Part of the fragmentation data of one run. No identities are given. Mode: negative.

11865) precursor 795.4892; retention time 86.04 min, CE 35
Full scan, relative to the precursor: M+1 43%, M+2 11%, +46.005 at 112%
# ++ 5–25 %
249.2396, 253.1476, 291.3246, 309.1860, 327.2438, 545.2208, 559.4898, 563.2697
# +++ > 25 %
730.9339

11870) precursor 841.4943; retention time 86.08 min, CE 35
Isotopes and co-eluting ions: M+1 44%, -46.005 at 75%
# ++ 5–25 %
397.1006, 477.3773, 541.3613
# +++ > 25 %
276.9989, 379.2460, 483.4727, 525.3410, 591.2342, 694.5761, 700.0599, 713.1696, 737.3631, 756.9068, 772.9631, 777.1431, 781.8106, 794.5308, 796.9277, 800.9951, 805.5860, 820.7115, 822.8359

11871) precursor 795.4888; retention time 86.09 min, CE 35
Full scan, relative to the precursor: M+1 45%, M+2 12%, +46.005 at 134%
# + ≤ 5 %
485.1663
# ++ 5–25 %
249.1885, 253.1086, 291.2531, 309.3251, 327.2667, 545.3956, 559.4174, 563.3651, 749.2613
# +++ > 25 %
730.8984

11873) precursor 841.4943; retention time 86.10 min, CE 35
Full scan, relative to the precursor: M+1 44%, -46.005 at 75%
# ++ 5–25 %
498.4254, 558.5586, 567.1858, 591.8281, 610.0122, 774.5138, 798.4502
# +++ > 25 %
512.1180, 586.0615, 617.2005, 738.2368, 740.3399, 744.4633, 746.3911, 778.1708, 782.6265, 796.5059, 797.8340, 806.4305, 808.4811, 824.1445, 825.2928

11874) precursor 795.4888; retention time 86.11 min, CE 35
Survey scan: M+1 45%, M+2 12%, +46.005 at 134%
# ++ 5–25 %
254.3047, 291.3528, 300.3264, 485.4709, 546.2715, 559.5484, 560.5970, 564.2211, 596.3421, 731.1765, 752.3893, 760.4651, 764.5140
# +++ > 25 %
249.0507, 253.2319, 310.2679, 327.3549, 328.2563, 545.3018, 563.2266, 732.0017, 750.3229

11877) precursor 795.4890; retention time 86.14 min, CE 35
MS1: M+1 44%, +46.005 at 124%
# ++ 5–25 %
249.2532, 253.1438, 291.2467, 309.2578, 327.3876, 545.2534, 559.3918, 563.3666, 749.1898, 751.0163
# +++ > 25 %
730.9389

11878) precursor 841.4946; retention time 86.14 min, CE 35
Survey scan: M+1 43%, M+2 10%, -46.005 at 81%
# ++ 5–25 %
249.1273, 319.1271, 375.3786, 386.1057, 399.1757, 503.4067, 516.5345, 564.1106, 631.0546, 680.3132, 696.5660, 764.4639, 778.2469, 784.8979, 798.2134, 806.0275, 812.4699, 820.1177
# +++ > 25 %
492.2099, 740.5098, 824.7310, 833.3703

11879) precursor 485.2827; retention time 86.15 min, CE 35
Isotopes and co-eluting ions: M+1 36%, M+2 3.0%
# + ≤ 5 %
281.1737, 386.1249
# ++ 5–25 %
413.3201, 422.4267, 427.2860, 430.4184, 455.3481, 467.3443, 471.3532
# +++ > 25 %
280.1131, 421.4218, 428.3370, 429.2475, 469.2663, 470.3145

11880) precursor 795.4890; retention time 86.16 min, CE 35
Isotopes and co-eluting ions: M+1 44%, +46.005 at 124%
# + ≤ 5 %
236.1441, 552.3248
# ++ 5–25 %
249.2836, 292.2483, 310.1251, 327.3209, 328.2700, 363.1561, 485.8989, 496.0416, 560.3068, 564.3447, 572.2194, 731.1642, 750.3586, 751.7215, 765.6280, 778.8363
# +++ > 25 %
253.0818, 545.2715, 546.4111, 732.0324

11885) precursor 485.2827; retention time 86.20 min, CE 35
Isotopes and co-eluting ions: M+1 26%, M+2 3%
# ++ 5–25 %
281.2552, 413.3148, 422.4027, 427.2411, 428.3357, 430.3553, 455.3994, 467.3917, 471.3249
# +++ > 25 %
280.2438, 421.3696, 429.3373, 469.3926, 470.3511

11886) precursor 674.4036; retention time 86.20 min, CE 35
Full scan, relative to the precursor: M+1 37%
# +++ > 25 %
215.1333, 279.2806, 476.3345

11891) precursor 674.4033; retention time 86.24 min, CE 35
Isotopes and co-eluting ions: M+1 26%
# ++ 5–25 %
628.1026, 655.0396
# +++ > 25 %
215.1417, 279.2869, 476.4161

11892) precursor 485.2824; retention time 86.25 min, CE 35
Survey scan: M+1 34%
# + ≤ 5 %
372.2004, 427.1577, 467.3706
# ++ 5–25 %
281.2413, 413.3568, 422.3735, 428.3080, 430.2599, 471.4038
# +++ > 25 %
280.2306, 421.3653, 429.2973, 469.3127, 470.3513

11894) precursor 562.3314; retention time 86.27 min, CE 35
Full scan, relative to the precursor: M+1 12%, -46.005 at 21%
# ++ 5–25 %
253.1832
# +++ > 25 %
269.0794, 279.2593, 515.0488, 516.0580

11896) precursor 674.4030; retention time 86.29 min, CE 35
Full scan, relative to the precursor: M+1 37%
# + ≤ 5 %
394.1400, 638.2144
# ++ 5–25 %
458.1597
# +++ > 25 %
215.1435, 279.3367, 476.3148

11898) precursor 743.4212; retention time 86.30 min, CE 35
# ++ 5–25 %
255.3203, 277.2065, 279.3138
# +++ > 25 %
507.2793

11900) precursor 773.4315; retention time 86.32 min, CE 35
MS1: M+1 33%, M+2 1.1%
# ++ 5–25 %
256.9846, 408.0674, 454.0632, 517.4119, 556.3669, 671.2299
# +++ > 25 %
297.2675, 363.3167, 474.1852, 573.9632, 621.3271, 632.0330, 649.1098, 668.9883, 695.1326, 727.7744, 728.9823, 732.7609, 754.1550, 754.9322, 755.6957, 756.3386

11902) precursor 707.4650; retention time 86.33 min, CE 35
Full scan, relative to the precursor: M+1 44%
# ++ 5–25 %
445.2386, 447.4329, 689.0380
# +++ > 25 %
277.2552, 279.2422

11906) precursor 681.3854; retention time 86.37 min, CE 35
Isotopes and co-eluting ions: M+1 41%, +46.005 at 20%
# + ≤ 5 %
213.2212
# ++ 5–25 %
253.0757, 369.1161, 431.2369, 663.1210
# +++ > 25 %
449.2978

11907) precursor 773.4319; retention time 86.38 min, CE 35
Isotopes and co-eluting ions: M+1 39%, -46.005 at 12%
# ++ 5–25 %
353.1735, 411.2020, 413.3703, 430.3483, 443.5416, 477.1450, 537.4513, 540.3527, 553.5359, 562.8935, 578.9352, 600.9619, 631.2674, 695.4060, 699.6268, 713.2487, 733.1365, 735.4910, 737.5853, 753.0798
# +++ > 25 %
727.0103, 729.0272

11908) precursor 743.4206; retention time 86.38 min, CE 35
# + ≤ 5 %
277.1961
# ++ 5–25 %
255.3207, 279.2783
# +++ > 25 %
507.3164

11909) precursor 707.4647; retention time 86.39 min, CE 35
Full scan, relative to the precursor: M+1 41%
# + ≤ 5 %
662.9777
# ++ 5–25 %
429.0582, 445.2417, 447.1567, 649.6468, 689.3718
# +++ > 25 %
277.3033, 279.2837

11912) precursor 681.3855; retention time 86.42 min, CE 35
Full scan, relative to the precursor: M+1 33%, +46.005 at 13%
# + ≤ 5 %
331.0604
# ++ 5–25 %
213.1181, 253.2536, 431.2404, 637.3205, 663.2654
# +++ > 25 %
249.1320, 449.2403

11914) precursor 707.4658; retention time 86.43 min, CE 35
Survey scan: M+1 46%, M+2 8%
# ++ 5–25 %
445.2991, 447.2921, 689.6423
# +++ > 25 %
277.2416, 279.2743

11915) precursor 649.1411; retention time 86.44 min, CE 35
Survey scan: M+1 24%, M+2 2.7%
# ++ 5–25 %
630.9783
# +++ > 25 %
605.2188

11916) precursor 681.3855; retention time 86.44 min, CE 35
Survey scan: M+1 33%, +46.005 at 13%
# ++ 5–25 %
213.1736, 250.2072, 253.1472, 287.1488, 432.1566, 635.8171, 663.9810
# +++ > 25 %
249.1414, 431.2207, 449.2938, 450.2739

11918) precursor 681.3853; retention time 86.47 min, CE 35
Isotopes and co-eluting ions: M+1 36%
# ++ 5–25 %
213.2576, 253.0092, 431.1943
# +++ > 25 %
249.2303, 449.2826

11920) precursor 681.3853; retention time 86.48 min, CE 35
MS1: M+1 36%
# + ≤ 5 %
235.0428, 253.0751
# ++ 5–25 %
213.1213, 250.2297, 432.2678
# +++ > 25 %
249.2881, 431.2679, 449.3191, 450.2224

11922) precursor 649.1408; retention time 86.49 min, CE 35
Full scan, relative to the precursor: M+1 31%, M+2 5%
# + ≤ 5 %
379.0020, 574.3326
# ++ 5–25 %
587.6343, 590.2173, 631.5444
# +++ > 25 %
605.1732

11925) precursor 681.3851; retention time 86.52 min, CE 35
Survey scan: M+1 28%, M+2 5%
# ++ 5–25 %
213.1960, 250.1711, 253.1986, 432.3306
# +++ > 25 %
249.2041, 431.2564, 449.1717, 450.1979

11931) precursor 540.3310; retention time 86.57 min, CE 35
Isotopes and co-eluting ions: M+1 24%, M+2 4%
# +++ > 25 %
480.2825

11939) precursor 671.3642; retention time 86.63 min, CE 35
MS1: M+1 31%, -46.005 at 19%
# + ≤ 5 %
282.7777, 612.4021, 648.5722
# ++ 5–25 %
241.1505, 257.2410, 343.2375, 389.3334, 405.1307, 411.7047, 427.4125, 567.2352, 603.0726, 606.4689, 607.2679, 637.2529, 653.4267
# +++ > 25 %
249.2329, 279.2389, 485.0247, 624.6342, 625.2396, 627.3081

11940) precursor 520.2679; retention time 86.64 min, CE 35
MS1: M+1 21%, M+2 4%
# ++ 5–25 %
152.9223, 474.1553, 475.4264, 501.4435, 502.3796, 503.5569
# +++ > 25 %
433.3218

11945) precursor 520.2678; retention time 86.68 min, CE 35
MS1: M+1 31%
# + ≤ 5 %
503.4324
# ++ 5–25 %
153.0256, 501.4207, 502.4545
# +++ > 25 %
433.2889

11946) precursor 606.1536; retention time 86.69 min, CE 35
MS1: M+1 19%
# ++ 5–25 %
473.4036, 545.4149, 563.0538, 587.5900, 588.2933
# +++ > 25 %
269.0887, 270.0691, 474.1543, 546.2128, 564.2499

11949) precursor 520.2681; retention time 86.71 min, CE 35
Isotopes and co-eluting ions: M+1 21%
# + ≤ 5 %
502.4540
# ++ 5–25 %
153.0106, 501.2898, 503.4222
# +++ > 25 %
433.2171

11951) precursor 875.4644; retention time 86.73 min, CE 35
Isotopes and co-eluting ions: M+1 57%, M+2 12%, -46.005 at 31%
# ++ 5–25 %
440.4258, 442.7415, 559.8704, 561.1752, 581.2435, 615.2631, 625.3227, 640.9583, 657.2271, 659.6505, 711.2606, 725.1144, 747.5577, 762.1759, 779.6660, 812.0692, 847.0760, 854.3138
# +++ > 25 %
829.1337, 853.1859, 855.0363, 857.3751

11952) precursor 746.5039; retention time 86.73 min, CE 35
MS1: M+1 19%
# + ≤ 5 %
416.4241, 417.4097, 727.3553, 728.0648
# ++ 5–25 %
483.2723, 489.1111, 490.2658, 507.3415, 508.3094, 510.4915, 574.0748, 680.9308, 684.4155, 700.3028, 701.6754
# +++ > 25 %
255.2628, 279.2579, 280.2502, 415.2456, 509.3442, 682.0484

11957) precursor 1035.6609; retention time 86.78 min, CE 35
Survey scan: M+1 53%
# ++ 5–25 %
480.3973
# +++ > 25 %
432.1721, 505.5361, 658.3820, 811.2301, 815.7491, 877.2506, 882.2689, 905.2587, 956.8655, 959.4805, 967.2058, 967.9192, 970.9661, 978.4363, 979.8535, 995.8424, 1016.8094

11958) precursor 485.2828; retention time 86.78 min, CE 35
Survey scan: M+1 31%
# ++ 5–25 %
281.2416, 372.1989, 422.4246, 427.2479, 430.4031, 455.2205, 467.3635, 471.4868
# +++ > 25 %
280.1476, 421.3851, 428.2917, 429.3099, 469.2136, 470.3071

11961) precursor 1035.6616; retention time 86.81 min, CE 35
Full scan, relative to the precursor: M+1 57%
# ++ 5–25 %
779.6596, 977.6406, 997.8132, 1003.8452
# +++ > 25 %
338.8049, 373.1313, 523.6161, 702.4505, 704.8895, 734.0681, 757.0939, 832.1726, 851.2074, 947.8756, 955.6095, 963.4672, 989.0649, 1016.5111, 1017.4667

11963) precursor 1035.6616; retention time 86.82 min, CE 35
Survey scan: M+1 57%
# +++ > 25 %
694.2734, 706.6357, 773.9166, 824.0325, 914.6936, 920.9309, 932.4014, 976.5342, 990.4065, 1000.3220, 1018.5841

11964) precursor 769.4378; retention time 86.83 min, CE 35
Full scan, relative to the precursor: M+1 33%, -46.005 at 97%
# ++ 5–25 %
427.5199, 441.9810, 467.2406, 475.0491, 507.2977, 511.3971, 523.6199, 549.3904, 555.1789, 576.9773, 623.3721, 673.3690, 709.4408, 717.5326, 724.7866, 727.4601, 749.0258, 750.1467, 751.1793, 753.7401
# +++ > 25 %
279.3300, 722.9606

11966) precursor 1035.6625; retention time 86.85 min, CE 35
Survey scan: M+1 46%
# +++ > 25 %
479.9631, 493.4403, 495.1083, 540.4402, 568.6974, 683.5895, 703.9837, 803.4175, 906.4348, 931.5817, 934.4274, 950.7704, 958.3071, 970.6226, 973.7290

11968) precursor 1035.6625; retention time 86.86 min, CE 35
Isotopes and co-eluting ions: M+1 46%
# +++ > 25 %
480.4172, 540.5592, 661.2733, 705.3087, 711.5208, 859.2880, 927.9550, 974.5681, 1002.4399

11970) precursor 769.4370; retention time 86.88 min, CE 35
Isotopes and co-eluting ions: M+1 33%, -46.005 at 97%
# ++ 5–25 %
255.1637, 272.0956, 429.0462, 453.4364, 489.4359, 511.1699, 601.2543, 623.2160, 637.5238, 677.7295, 692.8757, 707.5540, 709.6740, 711.0283, 715.2086, 717.5143
# +++ > 25 %
279.3083, 481.4238, 492.5106, 723.1133, 725.3900, 751.3849

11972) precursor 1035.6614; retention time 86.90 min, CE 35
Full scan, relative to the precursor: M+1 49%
# ++ 5–25 %
777.5935, 878.2971, 959.1453, 964.5837
# +++ > 25 %
325.0566, 540.2621, 704.8687, 969.8997, 1016.8330, 1018.3392

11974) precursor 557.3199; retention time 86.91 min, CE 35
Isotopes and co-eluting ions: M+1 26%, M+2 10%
# + ≤ 5 %
445.2910, 527.1181, 538.0588
# ++ 5–25 %
213.0106, 441.2830, 477.3116, 487.4172, 497.4263, 511.2480, 528.9991, 535.3834
# +++ > 25 %
375.1395, 480.3477, 513.2869, 539.3686

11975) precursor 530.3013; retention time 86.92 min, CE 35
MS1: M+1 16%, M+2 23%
# +++ > 25 %
480.3010

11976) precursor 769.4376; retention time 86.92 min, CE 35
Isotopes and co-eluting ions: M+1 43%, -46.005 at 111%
# ++ 5–25 %
449.2836, 513.3609, 525.0433, 539.3098, 563.1295, 569.4862, 575.6669, 704.8759, 708.7170, 711.5842, 715.3874, 716.1426, 733.4149, 737.3200
# +++ > 25 %
496.9529, 511.1843, 521.3746, 538.3486, 566.8007, 723.3641, 751.0052, 751.6771

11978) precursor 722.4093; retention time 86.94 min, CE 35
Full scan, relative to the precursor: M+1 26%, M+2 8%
# ++ 5–25 %
225.9625, 227.0823, 432.8101, 563.3234, 592.2155, 606.5345, 618.6546, 625.9545, 632.0363, 635.4658, 669.8000, 677.8105, 679.3428, 690.2463, 702.8842
# +++ > 25 %
483.4366, 484.4358, 485.2926, 649.6308, 659.7836, 676.1812, 704.2512

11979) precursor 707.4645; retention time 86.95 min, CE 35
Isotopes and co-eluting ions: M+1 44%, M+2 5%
# + ≤ 5 %
447.3642, 686.9675
# ++ 5–25 %
445.3627, 649.7504, 689.9756
# +++ > 25 %
277.3282, 279.2604

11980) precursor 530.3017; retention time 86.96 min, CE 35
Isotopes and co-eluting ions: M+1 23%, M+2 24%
# + ≤ 5 %
330.8998
# +++ > 25 %
480.3471

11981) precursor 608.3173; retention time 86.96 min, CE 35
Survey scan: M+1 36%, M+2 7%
# ++ 5–25 %
317.3163, 367.2902, 434.9736, 450.0285, 468.2968, 469.0989, 523.8144, 536.5479, 540.2051, 543.3408, 549.4976, 564.6046, 565.3317, 570.4311, 572.1384, 593.4412
# +++ > 25 %
520.3107, 548.2886, 563.9294, 566.7532, 580.5804, 589.9095

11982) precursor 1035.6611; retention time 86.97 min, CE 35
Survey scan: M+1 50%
# ++ 5–25 %
905.2136
# +++ > 25 %
534.3269, 542.1488, 582.2600, 653.6410, 743.4971, 805.4067, 809.0127, 875.6804, 912.7260, 934.0387

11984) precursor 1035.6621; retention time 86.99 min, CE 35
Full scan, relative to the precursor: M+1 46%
# ++ 5–25 %
991.3871
# +++ > 25 %
322.2318, 493.2263, 525.2507, 605.4186, 706.5861, 729.3445, 766.1383, 851.3340, 889.6245, 892.9132, 913.0179, 926.9873, 973.1962, 1002.6035

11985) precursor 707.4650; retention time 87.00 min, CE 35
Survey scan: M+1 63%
# + ≤ 5 %
647.0812
# ++ 5–25 %
445.3518, 447.3176
# +++ > 25 %
277.3352, 279.2587

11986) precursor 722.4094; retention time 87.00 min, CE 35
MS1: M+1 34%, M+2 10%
# ++ 5–25 %
277.2216, 676.9372, 690.6688
# +++ > 25 %
275.2750, 281.9802, 398.2386, 443.3531, 479.1377, 483.1830, 484.8195, 510.3738, 536.6155, 550.8315, 617.2795, 634.4703, 637.8256, 641.4842, 662.4869, 676.1401, 693.7675, 703.0537, 703.8609

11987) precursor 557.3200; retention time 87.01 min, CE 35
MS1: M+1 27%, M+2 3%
# ++ 5–25 %
198.2502, 349.0565, 381.2380, 385.3369, 387.2485, 413.2556, 425.4990, 429.0820, 444.2104, 471.2887, 483.4498, 491.0381, 494.3055, 497.4492, 499.2589, 510.7713, 511.3956, 538.6152
# +++ > 25 %
375.1481, 480.4417, 513.1418, 539.4993

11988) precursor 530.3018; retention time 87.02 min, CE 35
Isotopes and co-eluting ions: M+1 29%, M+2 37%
# +++ > 25 %
480.3129

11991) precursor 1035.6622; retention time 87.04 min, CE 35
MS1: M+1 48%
# ++ 5–25 %
534.0140, 756.9193, 881.3005, 965.1279, 1019.4934
# +++ > 25 %
359.3307, 475.5779, 565.4833, 782.2438, 893.2053, 913.1584, 953.1917, 977.2971, 979.0878, 1016.8986

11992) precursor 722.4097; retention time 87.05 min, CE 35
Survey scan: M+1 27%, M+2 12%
# ++ 5–25 %
408.1165, 447.5112, 477.0000, 480.3420, 485.2386, 486.3262, 662.4985
# +++ > 25 %
460.9866, 467.3947, 484.3981, 570.9316, 591.9911, 621.2663, 626.2547, 661.3940, 663.6240, 676.4603, 678.0694, 682.3771, 687.1183, 703.0121, 703.7935

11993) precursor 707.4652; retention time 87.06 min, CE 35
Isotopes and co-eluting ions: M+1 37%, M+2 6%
# + ≤ 5 %
689.1939
# ++ 5–25 %
445.3107, 447.3663
# +++ > 25 %
277.3087, 279.3076

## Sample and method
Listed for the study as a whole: Petroselinum crispum, blank sample
Mass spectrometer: LTQ-FT (Thermo Fisher Scientific)
This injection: organism: Petroselinum crispum; tissue: shoot; cultivar: Paramount; treatment: greenhouse grown
Study: LC-MS analysis of parsley
